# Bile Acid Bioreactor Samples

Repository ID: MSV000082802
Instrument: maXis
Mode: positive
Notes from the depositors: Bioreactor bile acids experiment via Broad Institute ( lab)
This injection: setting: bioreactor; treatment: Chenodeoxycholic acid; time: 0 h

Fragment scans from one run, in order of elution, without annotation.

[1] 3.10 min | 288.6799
mz	RA
110.071	100
223.155	46
178.136	36
116.071	17
251.150	15
224.159	11
206.127	11
111.077	7
132.013	6
234.120	5

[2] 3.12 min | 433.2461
mz	RA
263.139	100
143.117	21
166.085	21
167.087	14
141.101	14
244.168	12
127.088	12
110.073	11
264.137	9
214.160	9

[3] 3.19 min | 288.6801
mz	RA
110.071	100
223.154	52
178.133	51
116.070	30
251.151	21
111.074	9
93.044	7
179.137	7
224.157	7
206.128	6

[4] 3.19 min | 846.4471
mz	RA
230.113	100
563.306	44
533.294	42
434.236	19
599.326	19
229.153	18
329.180	16
464.237	15
564.311	14
792.408	14

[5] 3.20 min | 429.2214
mz	RA
229.153	100
284.124	53
173.129	29
183.151	28
187.107	22
186.129	22
155.080	20
217.077	17
397.210	17
201.124	16

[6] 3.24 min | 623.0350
mz	RA
623.032	100
540.006	81
477.988	34
558.015	24
475.995	17
455.987	15
393.971	12
413.974	10
331.956	10
415.972	9

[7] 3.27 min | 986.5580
mz	RA
229.151	100
491.285	23
230.110	20
496.272	20
230.156	16
489.236	15
244.134	12
314.169	11
478.269	10
492.282	9

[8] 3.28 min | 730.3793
mz	RA
245.114	100
514.283	38
489.233	33
486.269	32
284.121	30
217.134	19
397.208	19
730.379	14
246.120	14
242.149	13

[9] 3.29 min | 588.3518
mz	RA
263.151	100
211.144	60
183.149	52
235.155	27
326.210	19
473.286	17
244.132	17
116.068	15
229.153	14
264.148	14

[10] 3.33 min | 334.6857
mz	RA
201.124	100
229.154	48
212.104	45
167.082	41
184.106	28
156.101	27
195.077	20
141.102	18
309.146	17
86.096	10

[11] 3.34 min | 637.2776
mz	RA
229.153	100
314.174	32
413.244	20
183.148	20
217.121	16
230.159	12
195.115	10
213.085	10
129.103	9
211.147	9

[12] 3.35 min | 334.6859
mz	RA
201.123	100
212.103	49
167.082	42
184.107	35
156.102	34
229.156	26
141.102	23
309.148	20
86.098	18
195.076	17

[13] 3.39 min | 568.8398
mz	RA
230.113	100
231.116	11
468.244	10
213.087	9
226.118	6
339.202	5
129.102	3
133.061	3
329.181	3

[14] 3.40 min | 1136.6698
mz	RA
1136.664	100
907.541	15
218.116	9
908.569	9
496.282	8
992.440	8
767.409	7
230.117	7
553.318	7
439.275	6

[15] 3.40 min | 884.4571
mz	RA
884.452	100
516.287	25
710.357	21
342.185	18
229.101	16
230.112	15
597.271	12
314.169	10
244.129	8
133.085	7

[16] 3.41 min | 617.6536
mz	RA
341.182	100
244.130	66
230.115	26
293.162	17
229.154	17
326.204	16
120.081	16
245.129	15
157.133	15
215.138	12

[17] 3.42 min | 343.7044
mz	RA
214.129	100
229.154	52
169.108	40
197.103	35
112.087	20
186.135	19
217.133	15
155.083	15
157.108	14
311.179	13

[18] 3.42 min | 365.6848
mz	RA
244.165	100
167.081	93
217.133	50
147.113	29
245.169	17
245.129	16
226.155	15
130.086	15
129.102	10
120.081	8

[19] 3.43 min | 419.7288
mz	RA
230.114	100
155.082	51
337.223	47
183.149	43
217.132	30
213.088	27
252.134	26
245.128	25
365.217	17
240.171	15

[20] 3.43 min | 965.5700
mz	RA
965.566	100
751.422	20
650.388	17
230.114	15
752.445	10
428.219	7
643.333	7
421.283	7
852.471	6
755.434	6

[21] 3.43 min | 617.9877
mz	RA
316.187	100
341.181	42
211.144	28
244.128	18
317.190	15
230.115	14
399.201	13
332.145	11
512.286	10
183.148	10

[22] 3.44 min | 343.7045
mz	RA
214.129	100
169.108	47
197.104	40
229.154	30
155.082	29
112.086	26
186.134	24
157.108	21
217.134	17
311.183	17

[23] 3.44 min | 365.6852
mz	RA
167.082	100
244.165	84
217.134	51
147.112	30
129.102	14
226.155	13
245.129	13
130.086	13
245.168	11
120.082	9

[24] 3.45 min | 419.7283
mz	RA
230.113	100
183.149	39
337.222	38
217.134	33
155.081	31
245.129	22
252.134	22
213.086	19
399.204	17
365.218	15

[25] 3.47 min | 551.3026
mz	RA
326.207	100
200.139	66
229.155	22
228.134	18
327.211	12
215.137	10
437.739	9
201.137	6
183.114	6
155.119	5

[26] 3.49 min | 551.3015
mz	RA
326.206	100
200.138	36
229.152	19
327.208	9
215.140	7
228.133	7
437.732	6
183.116	5
201.124	5
325.187	5

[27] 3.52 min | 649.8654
mz	RA
230.113	100
428.213	57
244.130	31
231.116	18
323.171	17
331.160	17
229.154	15
429.218	15
226.117	13
212.138	12

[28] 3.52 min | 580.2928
mz	RA
186.123	100
245.110	45
215.142	30
244.126	28
214.123	24
229.154	20
211.146	20
230.115	19
397.206	19
217.134	17

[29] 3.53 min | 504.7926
mz	RA
230.114	100
468.245	17
231.117	13
213.087	12
226.119	10
339.204	9
325.188	7
133.061	7
215.141	6
197.129	5

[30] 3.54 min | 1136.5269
mz	RA
1136.527	100
923.412	35
244.127	14
610.310	13
924.414	11
496.282	8
1038.556	8
397.207	7
229.155	6
1039.564	6

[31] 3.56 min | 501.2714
mz	RA
230.112	100
215.138	93
155.083	31
272.160	28
136.076	28
197.127	25
169.133	23
292.134	21
226.119	20
339.203	17

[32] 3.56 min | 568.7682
mz	RA
186.123	100
201.125	36
284.124	35
214.119	33
397.206	26
312.159	21
187.110	21
496.274	18
229.157	14
230.113	14

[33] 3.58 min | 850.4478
mz	RA
850.448	100
621.340	57
257.130	47
230.112	34
394.158	28
622.341	23
440.252	18
593.343	18
201.138	18
349.224	14

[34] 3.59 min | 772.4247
mz	RA
245.113	100
217.134	34
489.233	20
246.115	16
490.238	13
344.181	10
379.196	9
244.133	9
772.430	9
230.118	9

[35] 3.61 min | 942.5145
mz	RA
942.518	100
284.117	22
595.336	18
360.194	15
496.272	14
230.109	12
643.329	12
440.253	11
811.423	9
197.130	9

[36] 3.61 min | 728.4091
mz	RA
728.415	100
230.113	58
229.153	40
244.128	24
326.206	22
245.136	21
244.165	20
428.212	18
215.139	17
136.073	12

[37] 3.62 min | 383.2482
mz	RA
244.129	100
185.165	62
211.144	52
147.076	34
169.134	32
213.159	24
183.148	18
310.210	11
130.049	10
245.128	9

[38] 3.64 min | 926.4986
mz	RA
926.497	100
682.391	43
341.184	32
683.396	16
827.433	16
230.112	12
169.134	11
245.109	11
554.326	10
555.319	9

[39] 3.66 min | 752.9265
mz	RA
215.138	100
653.358	73
751.361	48
654.361	23
489.233	22
635.347	18
453.243	17
636.339	16
588.301	15
344.182	13

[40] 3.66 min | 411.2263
mz	RA
169.133	100
215.138	78
197.128	59
367.232	43
338.133	32
213.087	31
195.076	31
272.160	29
167.081	27
241.082	21

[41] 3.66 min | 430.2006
mz	RA
380.663	100
381.159	45
244.127	32
310.161	31
185.165	23
229.153	19
381.666	19
215.142	18
217.127	17
423.190	16

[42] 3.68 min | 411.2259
mz	RA
169.134	100
215.139	84
197.129	62
195.077	39
338.134	30
367.232	30
272.160	28
167.080	26
213.087	22
241.082	21

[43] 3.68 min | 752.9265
mz	RA
215.139	100
653.363	87
751.365	34
654.363	28
635.354	18
453.244	18
636.342	15
689.434	14
316.186	13
638.353	12

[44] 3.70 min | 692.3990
mz	RA
215.139	100
229.154	49
244.131	35
272.160	28
393.249	24
223.155	21
421.242	19
251.150	17
478.265	16
280.165	15

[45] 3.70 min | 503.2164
mz	RA
229.097	100
184.076	60
183.092	20
230.104	14
185.079	8
188.070	7
257.093	5
120.079	5
199.107	5
173.127	5

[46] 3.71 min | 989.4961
mz	RA
440.249	100
229.153	46
989.496	29
441.256	27
212.102	14
550.250	13
530.299	12
428.218	11
761.345	10
437.162	10

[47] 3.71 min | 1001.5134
mz	RA
1001.510	100
594.322	37
230.116	30
530.294	24
229.152	21
772.401	13
852.489	11
183.149	10
428.218	10
155.077	10

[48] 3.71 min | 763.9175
mz	RA
215.136	100
590.315	40
229.155	37
530.296	32
173.127	27
344.179	26
345.179	23
760.406	23
653.352	21
316.191	21

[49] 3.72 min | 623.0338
mz	RA
623.032	100
540.006	89
477.987	34
558.015	26
217.132	18
475.993	17
393.973	17
245.127	15
455.986	13
415.969	11

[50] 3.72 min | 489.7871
mz	RA
229.155	100
326.207	64
173.130	55
226.118	39
340.159	33
201.124	21
453.243	20
203.102	17
116.071	12
426.259	11

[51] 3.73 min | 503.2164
mz	RA
229.096	100
184.077	61
183.094	29
229.154	16
183.149	15
130.066	13
230.100	13
340.164	12
136.075	12
226.120	10

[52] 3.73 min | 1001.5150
mz	RA
1001.516	100
530.301	16
594.314	13
365.221	9
229.152	9
364.198	7
531.299	7
852.495	6
213.121	6
440.239	5

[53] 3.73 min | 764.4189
mz	RA
215.138	100
229.154	34
244.130	29
653.362	21
764.413	20
747.343	19
201.125	19
663.846	17
213.122	17
340.156	17

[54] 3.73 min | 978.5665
mz	RA
326.207	100
653.360	47
654.362	44
978.562	28
975.499	26
650.284	18
976.478	17
229.158	17
415.219	16
509.195	16

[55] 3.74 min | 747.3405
mz	RA
244.166	100
747.340	92
357.112	39
213.123	31
245.170	19
229.155	16
226.159	14
245.112	14
428.216	11
358.112	9

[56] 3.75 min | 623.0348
mz	RA
623.031	100
540.005	87
477.989	30
558.017	25
475.992	18
455.986	18
393.973	17
413.977	12
415.970	11
217.134	10

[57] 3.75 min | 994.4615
mz	RA
376.187	100
619.273	50
261.122	39
377.192	22
618.292	21
994.450	21
620.276	16
601.265	13
489.267	12
506.190	12

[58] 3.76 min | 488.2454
mz	RA
229.154	100
326.207	91
340.156	58
173.128	58
453.246	40
116.070	37
226.118	25
257.130	18
425.248	16
134.070	15

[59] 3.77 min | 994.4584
mz	RA
376.188	100
619.277	63
261.123	47
994.459	47
489.272	27
377.192	25
618.287	24
620.271	21
879.389	18
591.279	12

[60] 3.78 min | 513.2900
mz	RA
245.113	100
171.149	19
455.264	14
246.116	10
199.144	9
342.183	9
472.289	8
456.266	5
227.103	5
427.269	5

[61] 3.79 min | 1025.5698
mz	RA
1025.565	100
827.429	63
781.459	35
828.432	31
782.462	15
583.323	10
829.432	8
373.171	7
653.401	6
783.468	4

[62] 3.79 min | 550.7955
mz	RA
230.113	100
337.222	23
365.217	21
235.144	15
231.116	11
136.075	10
263.139	10
213.088	9
245.127	8
183.150	7

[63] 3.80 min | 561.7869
mz	RA
235.144	100
217.132	56
230.114	42
136.076	38
245.129	34
263.138	33
430.714	22
346.157	16
227.105	11
171.148	11

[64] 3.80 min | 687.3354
mz	RA
229.155	100
440.250	29
288.117	21
230.157	15
217.083	14
441.255	7
212.100	7
685.369	6
230.108	6
343.194	6

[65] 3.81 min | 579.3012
mz	RA
229.155	100
132.101	34
230.115	28
245.114	20
230.156	19
136.078	14
199.109	14
235.145	13
263.139	13
288.121	13

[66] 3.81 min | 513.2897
mz	RA
245.113	100
455.265	21
171.149	21
342.181	14
246.117	11
472.291	11
199.144	10
427.270	7
456.268	6
227.103	6

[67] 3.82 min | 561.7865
mz	RA
235.144	100
136.076	75
217.133	67
230.115	64
245.122	32
263.138	32
430.716	16
236.147	15
246.130	10
337.220	9

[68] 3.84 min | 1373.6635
mz	RA
1373.671	100
934.415	15
440.245	11
755.396	5
935.413	5
553.337	5
798.437	5
229.161	4
756.393	4
1358.669	4

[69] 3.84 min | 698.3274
mz	RA
229.155	100
217.081	33
288.120	26
230.155	22
440.254	22
462.233	12
218.087	8
698.323	7
212.100	6
343.197	5

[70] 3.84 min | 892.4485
mz	RA
428.215	100
429.216	29
323.177	11
575.278	10
684.340	10
244.130	5
331.156	5
892.459	5
441.248	5
470.236	4

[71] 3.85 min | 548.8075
mz	RA
230.113	100
337.223	20
365.218	20
235.145	12
213.087	11
231.115	9
136.075	8
263.138	8
245.128	7
217.133	5

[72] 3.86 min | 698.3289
mz	RA
229.155	100
217.082	37
244.131	29
230.112	24
440.258	17
201.120	16
326.202	15
215.137	14
288.115	14
185.089	11

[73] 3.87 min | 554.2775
mz	RA
230.114	100
235.144	18
231.115	17
365.219	16
337.221	14
136.077	12
213.088	12
116.070	9
252.134	8
217.135	8

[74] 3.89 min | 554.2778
mz	RA
230.114	100
337.224	33
229.157	31
231.117	25
365.218	25
116.071	23
235.145	21
183.148	16
136.075	16
217.138	15

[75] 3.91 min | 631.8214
mz	RA
230.114	100
365.218	17
337.221	16
213.122	16
229.155	14
183.150	9
231.118	7
217.131	7
197.126	7
245.107	6

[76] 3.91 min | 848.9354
mz	RA
341.181	100
428.215	14
215.142	14
326.207	13
342.196	12
244.138	11
230.113	11
847.353	9
377.179	8
147.078	7

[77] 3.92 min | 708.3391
mz	RA
229.153	100
230.113	33
440.248	32
376.220	20
231.114	18
330.130	18
245.114	16
312.118	16
230.153	15
441.264	13

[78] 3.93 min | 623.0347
mz	RA
623.032	100
540.006	78
477.991	33
558.017	25
527.194	16
475.995	14
455.988	13
393.971	13
415.973	9
413.978	9

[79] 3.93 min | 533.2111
mz	RA
229.154	100
146.029	31
277.069	14
230.160	11
229.069	10
183.151	9
148.026	8
116.074	7
173.074	7
173.135	6

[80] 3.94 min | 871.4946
mz	RA
344.184	100
588.301	57
659.339	17
230.116	16
589.320	14
528.326	14
227.099	13
217.131	12
229.154	12
590.311	12

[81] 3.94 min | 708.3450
mz	RA
229.154	100
230.112	27
440.255	22
428.213	19
230.156	16
231.115	16
326.206	11
120.081	10
212.112	10
329.177	10

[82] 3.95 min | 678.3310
mz	RA
229.155	100
213.122	37
215.137	19
440.248	18
270.107	15
212.102	14
230.114	13
534.223	12
647.303	12
230.160	12

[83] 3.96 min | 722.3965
mz	RA
722.400	100
229.153	52
440.247	43
230.112	23
244.126	20
360.186	14
245.109	13
647.315	13
184.105	12
326.202	10

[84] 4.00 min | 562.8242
mz	RA
344.181	100
227.103	54
171.149	47
199.108	36
199.144	34
455.264	31
342.181	18
345.184	18
292.165	18
326.171	16

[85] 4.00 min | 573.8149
mz	RA
474.744	100
475.245	50
171.149	37
199.144	24
475.747	17
426.218	15
230.114	10
344.182	8
426.719	8
425.212	8

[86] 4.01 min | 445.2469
mz	RA
136.076	100
229.154	79
235.143	45
383.228	38
245.128	35
217.134	32
155.081	24
286.177	20
399.200	19
263.140	16

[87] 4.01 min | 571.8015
mz	RA
474.743	100
475.245	47
171.149	37
199.144	26
426.217	13
475.748	12
344.181	10
230.113	9
425.210	7
227.104	6

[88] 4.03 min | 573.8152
mz	RA
474.744	100
171.149	82
475.246	55
199.144	50
475.746	20
426.219	18
344.180	14
230.113	13
426.719	10
172.153	8

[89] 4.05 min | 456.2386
mz	RA
136.075	100
235.146	60
229.154	15
116.070	11
405.224	10
236.148	8
311.206	7
449.221	6
383.223	6
421.189	6

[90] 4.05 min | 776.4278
mz	RA
245.112	100
725.417	29
726.410	11
583.315	11
707.411	10
774.353	10
708.397	10
230.112	9
626.352	8
244.131	8

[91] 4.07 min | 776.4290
mz	RA
245.113	100
725.417	24
230.113	13
726.432	12
246.116	10
583.324	8
707.404	8
331.161	8
626.346	8
373.174	6

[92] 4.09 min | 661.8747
mz	RA
245.113	100
246.115	15
496.310	12
583.326	11
397.245	6
373.171	4
584.327	4
298.176	3
242.151	3

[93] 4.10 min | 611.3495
mz	RA
245.114	100
201.123	16
246.118	13
296.200	11
583.319	11
344.182	10
197.128	9
173.129	8
227.107	7
169.136	7

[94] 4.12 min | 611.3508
mz	RA
245.113	100
296.195	17
246.116	15
395.266	12
169.136	7
197.129	7
583.327	6
584.325	5
342.176	5
101.070	4

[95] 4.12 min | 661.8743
mz	RA
245.114	100
583.321	13
344.181	12
496.308	9
397.242	8
342.188	8
229.153	8
584.326	7
246.115	6
230.112	6

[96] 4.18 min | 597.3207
mz	RA
245.114	100
360.188	25
246.116	22
583.334	18
584.333	17
455.258	14
342.187	11
244.137	9
185.161	8
540.314	8

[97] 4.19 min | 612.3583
mz	RA
344.181	100
199.144	91
245.112	43
227.103	39
171.149	35
583.322	34
298.211	27
199.107	23
455.266	16
296.196	14

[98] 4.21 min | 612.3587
mz	RA
199.144	100
344.182	80
227.103	49
583.323	31
245.111	29
171.148	27
298.212	23
199.108	16
584.333	14
342.182	13

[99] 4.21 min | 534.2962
mz	RA
245.114	100
215.140	14
213.162	13
427.273	11
195.110	9
242.157	9
455.263	9
246.115	8
497.269	8
326.211	7

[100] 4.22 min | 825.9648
mz	RA
344.182	100
725.422	63
726.426	34
707.405	27
626.351	22
345.178	17
244.129	14
227.104	13
583.335	12
245.116	10

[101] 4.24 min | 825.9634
mz	RA
344.182	100
725.421	82
726.421	30
345.184	19
227.102	17
707.403	17
626.355	14
331.159	11
583.323	11
708.421	10

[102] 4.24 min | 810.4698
mz	RA
360.193	100
361.191	28
245.114	14
263.135	13
362.197	11
229.160	7
342.177	6
459.257	6
415.238	5
397.216	5

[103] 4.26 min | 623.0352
mz	RA
540.006	100
623.032	99
477.989	43
558.015	35
393.971	25
455.987	22
475.994	19
413.978	16
415.972	15
541.008	13

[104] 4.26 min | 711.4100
mz	RA
344.181	100
227.103	24
345.184	21
496.315	14
583.328	13
397.245	10
199.107	5
472.238	4
497.315	4
342.184	4

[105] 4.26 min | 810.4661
mz	RA
360.190	100
361.198	19
245.110	14
263.141	8
342.118	7
229.153	7
326.216	6
472.272	5
459.272	5
213.118	5

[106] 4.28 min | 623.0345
mz	RA
540.006	100
623.032	99
477.990	40
558.016	34
475.991	21
393.971	21
455.988	18
415.971	13
413.977	13
541.006	13

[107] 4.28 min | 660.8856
mz	RA
344.182	100
227.105	28
296.197	27
345.190	20
583.325	15
199.108	11
455.262	11
197.128	10
297.203	8
326.168	8

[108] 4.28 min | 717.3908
mz	RA
245.113	100
508.274	40
583.321	29
607.346	21
409.205	20
584.329	11
509.281	10
246.117	10
480.280	9
608.345	9

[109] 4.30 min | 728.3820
mz	RA
245.114	100
508.277	68
409.208	57
229.155	28
480.284	24
509.276	23
607.336	23
169.129	12
373.175	11
589.317	11

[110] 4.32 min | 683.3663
mz	RA
230.115	100
231.119	21
344.179	16
355.179	10
229.153	8
263.139	6
454.256	6
385.204	6
351.212	5
227.103	5

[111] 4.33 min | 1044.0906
mz	RA
245.114	100
827.428	36
828.433	18
246.116	14
373.170	13
583.318	10
829.450	7
926.494	5
1044.104	4

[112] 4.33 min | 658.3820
mz	RA
245.112	100
583.321	24
344.183	15
246.119	13
584.329	13
227.101	11
342.185	11
486.274	8
229.158	7
373.181	7

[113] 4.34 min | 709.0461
mz	RA
200.139	100
228.133	31
245.115	16
230.115	11
705.344	11
344.177	9
345.187	8
255.176	7
86.092	7
183.114	6

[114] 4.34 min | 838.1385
mz	RA
245.113	100
583.321	26
653.363	21
246.112	9
635.344	6
654.361	5
453.236	5
584.326	5
827.442	5
638.362	4

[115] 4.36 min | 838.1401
mz	RA
245.113	100
653.366	15
583.323	14
654.363	7
584.329	6
827.431	6
246.116	5
342.176	4
247.122	3
373.172	3

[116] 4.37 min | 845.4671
mz	RA
245.112	100
344.177	15
654.369	12
246.112	11
342.179	10
653.363	10
230.119	8
645.860	8
229.157	7
373.160	7

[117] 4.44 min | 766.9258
mz	RA
344.181	100
508.276	82
607.346	57
409.206	38
583.320	38
509.279	27
345.184	19
227.103	17
480.288	15
584.322	12

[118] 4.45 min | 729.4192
mz	RA
344.182	100
200.138	55
227.104	42
583.326	40
345.185	30
228.133	25
245.113	22
584.328	20
199.108	17
201.142	13
